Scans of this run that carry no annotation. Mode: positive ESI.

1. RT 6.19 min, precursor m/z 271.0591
peak_mz	Relative [%]
271.059	100.00
243.099	2.34
253.122	1.87
253.085	1.69
229.085	1.58
85.065	1.49
225.091	1.40
243.064	1.15
243.138	1.11
113.059	1.02
211.112	0.98
109.064	0.95
215.105	0.93
253.158	0.91

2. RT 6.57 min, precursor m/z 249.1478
peak_mz	Relative [%]
249.144	100.00
231.137	67.63
203.142	16.39
191.106	13.81
213.126	8.47
189.126	7.12
207.101	6.01
203.106	5.36
189.090	5.22
185.132	4.82
231.099	4.32
231.166	3.54
161.132	3.14
175.073	2.77

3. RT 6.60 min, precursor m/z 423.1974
peak_mz	Relative [%]
423.193	100.00
251.125	7.46
305.172	7.30
363.177	7.12
237.110	6.28
195.063	5.58
405.185	5.24
321.131	5.09
323.145	4.85
251.089	4.61
209.078	4.42
239.088	4.35
319.150	4.25
165.090	3.82

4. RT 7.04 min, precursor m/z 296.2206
peak_mz	Relative [%]
197.235	100.00
128.854	85.08
108.069	81.63
156.892	79.71
171.877	77.84
93.977	77.16
136.112	76.43
90.004	70.15
58.027	70.04

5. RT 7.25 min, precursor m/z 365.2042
peak_mz	Relative [%]
365.202	100.00
265.080	21.97
146.981	11.80
247.069	8.35
333.178	4.23
321.141	3.27
305.170	1.97
203.044	1.63
221.054	1.29
164.991	1.22
347.181	1.05
195.099	0.98
319.187	0.97

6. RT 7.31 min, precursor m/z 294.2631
peak_mz	Relative [%]
59.050	100.00
161.075	63.71
133.856	63.46
65.906	59.85
175.797	58.96
101.021	58.60
66.898	58.16
128.016	57.52
114.038	55.59
78.088	55.10
71.999	54.98
76.948	53.14
96.992	51.33
60.071	49.36

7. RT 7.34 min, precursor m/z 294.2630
peak_mz	Relative [%]
92.109	100.00
250.961	71.00
176.113	67.89
202.046	61.53
61.030	58.47

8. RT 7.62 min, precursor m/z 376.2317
peak_mz	Relative [%]
113.059	100.00
155.067	27.05
353.134	16.06
83.998	14.12
140.037	12.85
213.109	12.61
199.061	12.04
222.019	11.53
354.848	11.50
160.826	11.24
329.987	10.57
344.189	10.47
148.150	9.88

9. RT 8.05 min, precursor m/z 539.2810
peak_mz	Relative [%]
539.284	100.00
521.272	46.07
321.202	28.03
449.250	12.93
351.178	8.71
431.237	8.20
251.127	7.42
303.190	5.33
54.937	5.07
209.796	4.96
315.114	4.79
332.966	4.61
72.920	4.61
111.867	4.60

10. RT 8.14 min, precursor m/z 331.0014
peak_mz	Relative [%]
98.984	100.00
176.988	17.09
174.992	9.61
116.994	9.17
181.085	4.93

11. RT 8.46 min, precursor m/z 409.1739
peak_mz	Relative [%]
409.175	100.00
237.109	34.51
195.063	19.39
349.198	11.70
209.115	9.51
159.117	9.12
291.195	8.77
293.173	8.69
293.138	8.69
265.140	8.39
321.169	8.35
239.088	8.25
391.301	8.00
223.094	7.88

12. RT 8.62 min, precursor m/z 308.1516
peak_mz	Relative [%]
308.153	100.00
70.040	30.88
279.890	14.99
80.078	3.47
87.902	3.45
185.111	3.24
210.865	3.23
164.795	3.15
167.080	3.14
111.990	3.03
84.025	3.01
71.026	3.00
88.050	2.97
57.947	2.87

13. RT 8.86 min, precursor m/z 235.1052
peak_mz	Relative [%]
235.105	100.00
151.039	56.69
111.053	22.57
152.042	2.60

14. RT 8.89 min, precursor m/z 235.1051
peak_mz	Relative [%]
235.105	100.00
151.038	46.19
111.053	17.98

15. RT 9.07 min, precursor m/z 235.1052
peak_mz	Relative [%]
235.105	100.00
151.038	45.58
111.053	16.58

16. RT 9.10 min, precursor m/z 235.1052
peak_mz	Relative [%]
235.105	100.00
151.038	43.43
111.053	15.76

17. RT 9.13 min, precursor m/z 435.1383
peak_mz	Relative [%]
412.122	100.00
430.133	81.05
407.117	71.48
389.105	22.23
394.111	12.49
271.078	5.46
375.212	4.34

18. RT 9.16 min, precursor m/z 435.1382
peak_mz	Relative [%]
407.117	100.00
412.123	41.94
430.133	34.23
389.106	21.17
369.081	15.58
394.109	7.06
435.137	4.61
367.064	4.51

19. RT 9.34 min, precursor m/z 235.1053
peak_mz	Relative [%]
235.105	100.00
151.038	47.05
111.053	16.49
217.194	2.07

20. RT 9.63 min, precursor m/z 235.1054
peak_mz	Relative [%]
235.105	100.00
151.038	47.56
111.053	17.13
217.194	6.57
179.106	2.03

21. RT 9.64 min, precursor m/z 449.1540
peak_mz	Relative [%]
426.137	100.00
444.148	84.54
421.132	82.73
403.121	18.53
408.126	11.78
383.095	6.47
271.077	4.14

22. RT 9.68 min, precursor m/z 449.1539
peak_mz	Relative [%]
421.132	100.00
426.137	62.06
444.149	52.20
403.122	26.81
383.096	9.16
408.124	7.24

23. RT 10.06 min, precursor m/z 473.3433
peak_mz	Relative [%]
473.342	100.00
473.284	29.35

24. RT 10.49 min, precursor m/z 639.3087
peak_mz	Relative [%]
583.246	100.00
527.183	54.20
526.180	26.59
394.088	19.97
395.090	19.31
582.244	19.09
393.086	14.11
338.026	13.76
337.022	10.89
339.027	10.88
471.120	7.76
470.120	6.68
147.116	4.95
639.308	4.37

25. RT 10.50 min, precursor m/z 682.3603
peak_mz	Relative [%]
581.240	100.00
525.177	36.33
637.301	16.93
393.085	11.94
474.661	7.04
371.159	6.76
635.089	6.51
380.651	4.94
82.873	4.90
110.866	4.74
398.842	4.64
158.914	4.63
205.023	4.63
231.136	4.36

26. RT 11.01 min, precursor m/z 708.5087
peak_mz	Relative [%]
587.407	100.00
588.413	33.41
203.784	31.56
701.289	31.29
113.002	30.89
341.386	30.45
613.350	29.77
364.393	28.22
220.017	27.02
116.092	27.00
95.968	26.39
284.120	26.24
339.065	25.51
121.047	25.34

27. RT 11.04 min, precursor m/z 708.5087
peak_mz	Relative [%]
490.180	100.00
291.684	88.54
576.421	77.73
206.908	73.36
571.570	68.93
429.093	66.57
601.410	66.21
334.024	65.15
201.190	62.97
263.886	62.26
361.693	60.54
81.990	55.73
78.043	54.73

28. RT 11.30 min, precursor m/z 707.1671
peak_mz	Relative [%]
707.167	100.00
423.196	11.22
533.382	10.26
519.367	10.11
197.078	7.71
211.094	6.31
329.736	4.09
133.102	2.92
270.944	2.88
602.814	2.84
494.694	2.76
478.942	2.70
93.001	2.65
243.230	2.64

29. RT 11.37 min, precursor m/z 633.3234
peak_mz	Relative [%]
633.325	100.00
475.337	12.88
377.191	6.70
461.320	5.29
503.365	5.09
405.223	4.31
453.351	3.89
181.082	3.66
450.105	2.87
473.214	2.63
453.868	2.59
89.125	2.54
165.925	2.33
271.807	2.25

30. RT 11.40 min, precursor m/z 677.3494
peak_mz	Relative [%]
677.341	100.00
421.219	14.92
489.353	12.65
505.348	9.07
385.179	8.56
517.676	5.08
138.145	4.56
254.295	4.54
549.284	4.45
184.854	4.30
60.003	4.24
292.043	4.12
375.816	4.05
143.001	3.96

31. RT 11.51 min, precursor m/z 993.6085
peak_mz	Relative [%]
993.607	100.00
481.275	21.97
535.322	19.95
313.236	11.88
681.378	9.99
536.321	6.30
735.424	5.76
401.213	4.46
482.275	4.28
682.375	3.84
201.110	3.61
881.465	3.36
147.064	2.29
882.458	2.26

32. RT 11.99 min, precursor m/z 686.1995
peak_mz	Relative [%]
361.025	100.00
359.026	79.00
360.027	49.39
239.094	45.36
91.057	40.70
167.055	31.18
357.067	30.37
225.042	24.76
355.069	22.06
299.060	19.35
241.091	14.62
301.058	13.33
431.086	12.34
356.070	11.92

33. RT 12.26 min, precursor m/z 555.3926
peak_mz	Relative [%]
315.176	100.00
314.183	52.88
313.179	33.40
555.387	19.69
263.197	7.04

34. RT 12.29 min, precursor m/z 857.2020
peak_mz	Relative [%]
857.200	100.00
842.184	1.91
780.998	1.49
451.760	1.42
625.627	1.42
634.254	1.38
379.122	1.36
411.999	1.34
185.026	1.31
277.995	1.29
81.911	1.29
240.948	1.27
188.975	1.23
243.807	1.23

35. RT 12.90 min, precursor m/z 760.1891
peak_mz	Relative [%]
355.068	100.00
299.060	79.59
223.063	56.79
359.026	27.66
285.008	26.42
91.057	17.04
373.078	16.63
225.043	16.17
281.051	10.01
303.018	9.39
286.988	9.27
268.978	9.00
227.021	7.09
429.896	4.20

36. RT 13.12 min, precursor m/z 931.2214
peak_mz	Relative [%]
931.219	100.00
337.887	4.53
616.206	3.42
913.497	3.32
417.217	3.30
82.914	3.24
101.851	3.23
192.108	3.22
287.276	3.01
214.062	2.94
76.075	2.81
160.154	2.78

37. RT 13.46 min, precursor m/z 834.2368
peak_mz	Relative [%]
299.061	100.00
355.068	78.61
239.094	74.22
167.055	54.54
359.027	43.68
357.065	43.41
301.059	40.53
356.070	37.74
300.062	35.72
225.042	27.39
361.024	27.12
91.057	24.29
241.091	19.67
360.027	18.33

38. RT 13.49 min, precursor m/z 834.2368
peak_mz	Relative [%]
299.061	100.00
239.094	86.57
355.069	84.03
357.067	58.01
167.055	57.08
301.058	42.75
300.062	36.23
359.027	34.72
356.069	32.01
361.026	30.59
225.042	28.15
240.095	28.10
91.057	27.49
241.090	22.24

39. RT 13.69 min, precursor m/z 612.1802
peak_mz	Relative [%]
357.066	100.00
355.068	60.74
239.094	57.67
91.057	40.87
299.060	38.40
356.069	37.60
301.058	34.94
167.055	31.35
241.091	23.03
420.992	19.42
300.060	19.14
285.008	18.40
240.095	15.48
375.078	15.03

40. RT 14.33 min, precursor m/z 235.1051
peak_mz	Relative [%]
235.106	100.00
151.038	50.10
111.053	18.05

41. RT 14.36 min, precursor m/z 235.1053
peak_mz	Relative [%]
235.106	100.00
151.038	46.17
111.053	18.36
217.122	2.65

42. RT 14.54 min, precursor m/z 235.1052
peak_mz	Relative [%]
235.106	100.00
151.038	48.39
111.053	17.41

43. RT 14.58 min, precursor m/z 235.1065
peak_mz	Relative [%]
235.106	100.00
151.038	51.32
111.053	16.91

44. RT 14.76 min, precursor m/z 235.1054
peak_mz	Relative [%]
235.106	100.00
151.038	45.39
111.053	17.33
217.121	1.99

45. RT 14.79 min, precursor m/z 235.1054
peak_mz	Relative [%]
235.106	100.00
151.038	49.05
111.053	17.30
217.122	2.09

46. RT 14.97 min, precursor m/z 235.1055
peak_mz	Relative [%]
235.106	100.00
151.038	49.46
111.053	15.99

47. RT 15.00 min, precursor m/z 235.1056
peak_mz	Relative [%]
235.106	100.00
151.039	48.19
111.053	16.85

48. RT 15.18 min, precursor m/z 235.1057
peak_mz	Relative [%]
235.106	100.00
151.038	44.87
111.053	18.19
217.122	2.63
175.111	1.86

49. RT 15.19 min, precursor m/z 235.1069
peak_mz	Relative [%]
235.106	100.00
151.038	47.12
111.053	16.67
175.110	2.68
189.089	2.35
217.157	2.20
193.121	2.17
217.121	1.89

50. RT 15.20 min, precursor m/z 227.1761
peak_mz	Relative [%]
227.174	100.00
100.111	61.87
209.164	44.58

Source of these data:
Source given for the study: environmental samples
Acquired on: LTQ Orbitrap Elite
Material: sea spray aerosol on filter
Study: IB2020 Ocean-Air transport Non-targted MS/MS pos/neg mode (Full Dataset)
